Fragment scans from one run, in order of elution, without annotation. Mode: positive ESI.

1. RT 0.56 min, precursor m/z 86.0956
75.6640:1.66%
86.0960:100.00%

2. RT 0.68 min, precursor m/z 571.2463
115.0871:2.17%
132.0644:1.57%
133.0689:1.66%
136.0739:2.45%
140.0780:1.71%
158.0910:1.57%
173.0692:1.48%
189.0853:6.24%
197.1037:2.04%
209.0549:10.87%
213.0742:1.53%
215.1184:1.66%
227.0668:8.97%
229.1163:1.85%
265.1009:1.48%
284.0869:2.13%
285.0875:1.76%
286.1351:1.85%
294.1281:1.48%
360.1676:1.48%
377.1488:1.62%
405.1514:1.53%
440.1900:8.33%
458.1958:2.40%
459.1971:1.62%
512.1941:1.94%
555.2507:1.76%
571.2467:100.00%

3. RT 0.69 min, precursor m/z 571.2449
120.0447:2.34%
132.0645:5.15%
140.0862:2.24%
155.0790:2.66%
181.0914:1.77%
189.0916:5.36%
209.0558:9.74%
212.0642:2.13%
227.0660:6.40%
234.0938:2.03%
266.0713:1.72%
271.1351:3.02%
286.1408:3.44%
287.0952:1.77%
302.1307:1.87%
327.1337:1.93%
341.1013:2.55%
377.1670:2.39%
412.1850:2.39%
423.1647:1.77%
440.1884:5.94%
458.1977:3.96%
490.4462:1.61%
523.2897:1.93%
555.2231:3.33%
568.2322:1.93%
569.2241:2.71%
571.2459:100.00%

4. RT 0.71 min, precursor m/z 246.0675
125.0024:6.96%
126.0110:100.00%
127.0128:5.35%
128.0068:5.29%
132.0641:4.98%
144.0216:11.00%
195.0345:4.67%
198.0320:10.10%
200.1254:4.04%
227.0586:22.06%

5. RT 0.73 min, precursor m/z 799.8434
181.0431:6.71%
204.0851:6.49%
220.1438:6.27%
261.0830:6.49%
293.1231:6.93%
352.1883:6.06%
371.0583:6.49%
385.8146:8.87%
394.8402:6.49%
415.0786:6.06%
415.1271:7.36%
418.4331:8.87%
424.8085:8.66%
426.0287:6.27%
439.8545:5.84%
531.8800:7.36%
541.8926:17.32%
558.8858:11.25%
576.4269:6.06%
593.4648:7.36%
618.5081:6.06%
647.1578:6.27%
702.8679:7.14%
758.3900:5.84%
778.8698:14.72%
796.8434:12.99%
797.8370:6.27%
799.8466:100.00%

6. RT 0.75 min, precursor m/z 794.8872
260.0779:11.51%
260.9845:6.79%
277.0776:7.73%
285.9398:14.72%
313.9296:28.69%
331.9380:14.34%
386.9825:51.12%
387.9879:8.87%
404.9906:16.60%
422.8083:10.94%
423.7945:6.04%
483.9616:8.11%
485.8265:12.07%
496.8430:14.15%
514.8635:10.00%
516.0912:6.04%
531.8961:12.45%
541.8768:33.40%
558.8862:84.13%
559.9056:11.51%
620.9597:8.11%
668.7825:11.51%
686.7927:21.89%
687.8035:13.96%
694.0313:6.79%
777.7518:6.79%
777.8651:100.00%
778.8594:21.70%

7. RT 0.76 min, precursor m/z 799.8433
75.9662:4.35%
186.0785:4.64%
255.1452:4.20%
286.9337:8.55%
295.9128:6.09%
296.9149:4.35%
313.9291:5.22%
320.3543:4.20%
356.8672:4.20%
386.9872:5.80%
387.9880:6.09%
414.8483:6.81%
415.9810:5.07%
421.0251:4.93%
496.0048:4.64%
531.8995:5.80%
543.8610:4.35%
558.8381:6.52%
558.8877:6.38%
559.8914:10.29%
566.1552:4.64%
671.9399:4.64%
687.8141:6.67%
777.8676:9.42%
778.8576:11.60%
779.8557:4.49%
796.8276:10.58%
799.8468:100.00%

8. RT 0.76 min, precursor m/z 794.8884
241.0816:8.96%
260.0027:8.02%
260.0773:8.96%
269.9415:12.50%
297.9342:10.14%
313.9325:18.16%
331.9392:24.77%
386.9811:59.67%
387.9818:20.29%
404.9955:12.73%
422.8128:14.86%
425.8462:18.16%
439.8365:9.67%
470.2007:9.20%
496.8552:8.49%
524.0762:9.20%
531.8918:30.42%
541.8848:59.42%
558.8849:100.00%
559.8851:8.96%
560.8845:9.20%
563.8811:9.20%
686.8016:34.91%
687.8005:13.44%
777.3943:8.02%
777.8604:100.00%
778.8547:16.27%
778.9167:14.62%

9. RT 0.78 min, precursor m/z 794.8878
189.0803:4.23%
313.9296:11.40%
331.9399:5.17%
386.9821:39.26%
387.9874:6.46%
404.9892:5.64%
422.8085:6.93%
423.7945:6.82%
432.9963:4.11%
438.8447:10.46%
441.8031:7.99%
485.8537:6.58%
487.0171:4.82%
514.8618:9.64%
523.1689:4.35%
531.9015:25.73%
540.8662:4.35%
541.8860:24.21%
558.8871:53.81%
559.8776:8.11%
560.8993:7.52%
686.7966:34.30%
687.8125:6.93%
759.8555:10.34%
777.8618:100.00%
778.8627:22.20%
779.8654:8.11%
780.7601:4.82%

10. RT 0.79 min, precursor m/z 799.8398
224.9928:3.62%
238.0847:3.49%
270.9212:4.14%
285.9268:5.30%
314.8964:3.75%
326.9466:4.79%
340.9213:3.75%
386.9858:6.73%
387.9839:9.19%
412.9608:4.14%
440.8438:4.53%
441.8028:6.21%
468.0508:3.75%
471.8727:4.01%
514.8526:6.73%
521.8850:5.43%
540.8566:4.14%
541.8716:4.66%
558.8941:10.86%
560.8835:3.49%
622.0238:3.88%
777.8629:5.30%
778.8569:17.33%
779.8798:5.04%
796.8413:38.43%
797.3352:3.88%
797.8405:10.48%
799.8404:100.00%

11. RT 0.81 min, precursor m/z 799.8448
155.9975:7.06%
166.8676:4.32%
191.0517:4.18%
254.1133:4.32%
286.0433:4.18%
286.9423:5.76%
326.9604:4.61%
386.9840:10.81%
387.9846:5.91%
413.9742:7.50%
422.8110:6.77%
424.8399:4.18%
443.0110:5.19%
487.8434:5.04%
495.1848:4.61%
498.2101:5.62%
531.8928:5.04%
558.8493:6.20%
559.8881:14.27%
650.9485:4.32%
686.7935:4.32%
687.7804:4.90%
689.7972:4.18%
778.8616:6.34%
779.8768:10.09%
796.8284:18.87%
797.3337:8.64%
799.8458:100.00%

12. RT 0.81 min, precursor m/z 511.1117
147.9964:19.53%
155.0434:7.14%
156.0796:4.08%
181.0300:4.52%
229.1172:14.43%
263.0617:4.37%
267.0542:100.00%
268.0508:9.77%
270.8644:4.23%
282.9886:4.08%
287.1450:4.08%
288.0542:4.52%
352.1612:4.52%
485.0423:4.96%
508.1906:4.23%
509.1786:4.08%

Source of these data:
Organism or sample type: Homo sapiens
Instrument: maXis impact HD
Preparation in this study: Fecal swabs extracted with 90% ethanol, sonicated, dried and resuspended. Reverse-phase UHPLC (Kinetex C18) with a Bruker maXis Impact HD qTOF, positive ESI, data-dependent MS/MS, 13 min gradient.
Sample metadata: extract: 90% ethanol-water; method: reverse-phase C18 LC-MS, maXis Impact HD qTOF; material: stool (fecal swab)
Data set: American Gut Phase 1 - Metabolomics
